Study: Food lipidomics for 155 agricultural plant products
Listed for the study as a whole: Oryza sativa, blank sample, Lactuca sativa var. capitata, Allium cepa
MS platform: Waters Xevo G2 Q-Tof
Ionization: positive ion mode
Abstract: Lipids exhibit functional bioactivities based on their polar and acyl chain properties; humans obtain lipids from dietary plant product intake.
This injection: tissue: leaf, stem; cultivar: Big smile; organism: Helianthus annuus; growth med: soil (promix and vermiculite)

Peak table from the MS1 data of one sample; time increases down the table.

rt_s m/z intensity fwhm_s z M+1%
436 664.630 3.8e2 2 - -
436 862.612 8.0e2 2 - -
436 715.523 5.3e2 2 - -
436 873.633 5.3e2 1 - -
436 510.522 3.9e2 4 - -
436 982.259 3.6e2 3 - -
436 882.744 3.3e2 3 - -
437 759.574 7.4e2 4 - -
437 910.027 4.6e2 3 - -
437 907.755 4.6e2 2 - -
437 872.693 4.2e2 3 - -
437 391.285 1.5e3 34 - -
437 653.390 7.7e2 3 - -
437 1221.914 7.2e2 3 - -
437 663.623 6.2e2 2 - -
437 169.136 4.8e2 3 - -
437 1441.998 4.5e2 1 - -
437 757.552 4.2e2 4 - -
437 1465.960 4.0e2 2 - -
437 114.093 3.4e2 2 - -
437 1448.950 3.4e2 2 - -
437 980.278 8.0e2 4 - -
437 920.729 7.0e2 2 - -
437 1220.915 5.1e2 2 - -
437 596.479 5.0e2 1 - -
437 1462.956 4.9e2 3 - -
437 983.268 4.3e2 2 - -
437 429.371 3.9e2 6 - -
438 575.511 6.4e2 3 - -
438 759.591 4.3e2 2 - -
438 908.730 3.4e2 2 - -
438 1470.045 3.2e2 2 - -
438 758.565 1.2e3 32 - -
438 190.957 6.9e2 7 - -
438 896.526 4.1e2 3 - -
438 889.542 4.1e2 2 - -
438 712.487 1.4e3 6 - -
438 871.695 1.1e3 2 - -
438 891.518 5.6e2 2 - -
438 756.544 4.9e2 2 - -
438 982.277 4.6e2 4 - -
438 1444.020 4.5e2 4 - -
438 737.668 4.0e2 3 - -
438 717.523 3.7e2 11 - -
438 710.485 3.6e2 3 - -
438 628.623 3.5e2 4 - -
438 893.737 1.5e3 3 - -
438 890.041 9.5e2 4 1 28
438 748.605 7.9e2 3 - -
438 907.731 5.2e2 3 - -
438 890.737 5.0e2 2 1 73
438 1004.845 4.6e2 2 - -
438 427.381 3.4e2 15 - -
438 752.676 3.3e2 3 - -
439 1465.011 1.0e3 3 - -
439 747.611 6.6e2 2 - -
439 909.528 5.2e2 2 - -
439 241.205 4.3e2 2 - -
439 651.400 4.0e2 3 - -
439 889.527 4.7e2 4 - -
439 899.730 4.0e2 6 - -
439 689.488 3.8e2 2 - -
439 1442.015 3.4e2 2 - -
439 934.769 5.7e2 2 - -
439 1003.843 4.8e2 3 - -
439 1416.982 3.7e2 2 - -
439 710.475 3.2e2 2 - -
439 1464.995 1.3e3 6 - -
439 1442.971 5.3e2 3 - -
439 736.670 4.6e2 1 - -
439 365.376 3.9e2 1 - -
439 183.154 3.6e2 2 - -
439 908.508 3.5e2 2 - -
439 870.667 3.3e2 2 - -
440 782.565 7.9e2 1 1 38
440 756.561 7.0e2 4 - -
440 724.679 6.9e2 5 - -
440 279.153 5.2e2 2 - -
440 908.747 4.7e2 2 - -
440 169.132 4.5e2 9 - -
440 409.377 4.2e2 2 1 44
440 129.103 4.2e2 11 - -
440 781.551 4.1e2 2 - -
440 183.151 3.3e2 8 - -
440 188.959 8.4e2 8 - -
440 890.548 6.7e2 3 - -
440 704.640 5.9e2 2 - -
440 190.960 5.0e2 3 - -
440 697.482 5.0e2 2 - -
440 756.575 4.6e2 6 - -
440 907.532 3.8e2 6 - -
440 594.473 8.7e2 2 - -
440 1107.901 3.9e2 4 1 99
440 539.556 3.2e2 5 - -
440 656.608 9.8e2 5 - -
440 1441.022 6.4e2 3 - -
440 873.565 5.4e2 3 - -
440 1442.995 5.0e2 6 - -
440 1264.862 3.5e2 2 - -
441 170.129 1.0e3 28 - -
441 695.472 5.1e2 3 - -
441 1469.992 4.9e2 10 - -
441 553.440 4.5e2 2 - -
441 409.385 3.3e2 5 - -
441 891.548 6.9e2 5 - -
441 1106.893 6.8e2 3 - -
441 575.502 6.2e2 5 - -
441 1447.976 5.3e2 7 - -
441 900.736 4.2e2 1 - -
441 563.538 3.7e2 4 - -
442 1467.995 1.0e3 6 - -
442 1038.879 1.0e3 11 - -
442 190.957 8.1e2 4 - -
442 710.463 5.5e2 9 - -
442 884.697 5.0e2 3 - -
442 619.626 3.8e2 2 - -
442 657.623 3.7e2 7 - -
442 872.614 6.6e2 10 - -
442 111.092 5.1e2 4 - -
443 690.525 8.4e2 5 1 57
443 779.549 4.9e2 11 - -
443 748.613 4.8e2 3 - -
443 926.785 3.7e2 7 - -
444 1462.968 5.3e2 9 - -
444 1441.000 4.6e2 6 - -
444 1094.873 3.7e2 5 - -
444 914.768 1.6e3 6 1 29
444 902.773 7.6e2 6 - -
444 591.604 6.5e2 10 - -
444 882.699 4.3e2 8 - -
444 392.291 4.0e2 3 - -
445 893.539 1.3e3 14 1 65
445 1022.828 1.0e3 6 - -
445 715.504 8.4e2 10 - -
445 1469.018 7.2e2 9 - -
445 1010.850 7.1e2 8 - -
445 907.768 5.9e2 10 1 39
445 759.571 5.7e2 4 - -
445 757.565 4.6e2 7 - -
446 898.725 7.5e2 9 - -
446 899.711 6.1e2 7 - -
446 906.771 4.2e2 6 - -
446 870.626 3.8e2 8 - -
446 536.336 3.7e2 6 - -
448 534.418 1.0e3 10 - -
448 617.625 8.6e2 6 - -
448 635.635 6.8e2 4 - -
448 575.494 5.5e2 8 - -
448 684.649 4.0e2 7 - -
448 576.514 3.5e2 8 - -
448 171.147 3.5e2 9 - -
448 718.535 3.3e2 12 - -
449 780.557 1.1e3 5 - -
449 1182.780 6.8e2 7 - -
449 643.345 6.3e2 10 - -
449 595.486 6.3e2 6 - -
449 391.338 5.8e2 9 - -
450 547.542 7.8e2 6 - -
450 896.734 7.4e2 8 - -
450 573.492 5.5e2 12 - -
450 534.393 3.5e2 8 - -
451 688.486 1.3e3 14 1 38
451 829.706 1.1e3 6 1 55
451 391.290 1.1e3 7 - -
451 784.561 3.7e2 10 - -
451 619.636 1.3e3 4 1 38
451 782.640 8.0e2 8 1 78
451 880.767 5.5e2 5 - -
451 921.781 5.0e2 3 - -
451 552.579 4.7e2 3 - -
451 599.530 3.5e2 5 - -
452 881.745 9.9e2 6 - -
452 397.379 7.9e2 5 - -
452 539.564 7.0e2 10 - -
452 691.518 6.8e2 5 - -
452 645.355 3.5e2 3 - -
452 919.762 1.3e3 6 - -
452 691.505 1.0e3 32 - -
452 695.473 7.9e2 5 - -
452 603.583 6.8e2 2 - -
452 397.386 5.4e2 6 - -
452 1416.999 4.0e2 3 - -
452 882.735 3.3e2 6 - -
453 536.347 8.7e2 12 - -
453 873.579 7.4e2 15 - -
453 697.478 5.6e2 8 - -
453 241.197 4.8e2 8 - -
453 655.632 3.6e2 5 - -
453 671.465 3.3e2 11 - -
453 580.431 3.3e2 4 - -
453 712.490 1.4e3 17 - -
453 1180.800 1.3e3 9 - -
453 918.739 1.0e3 7 - -
453 704.654 9.8e2 4 - -
453 457.382 6.1e2 7 - -
453 922.769 5.2e2 4 - -
453 392.336 3.3e2 4 - -
454 1179.781 1.4e3 10 - -
454 715.509 1.0e3 32 - -
454 716.520 1.0e3 23 - -
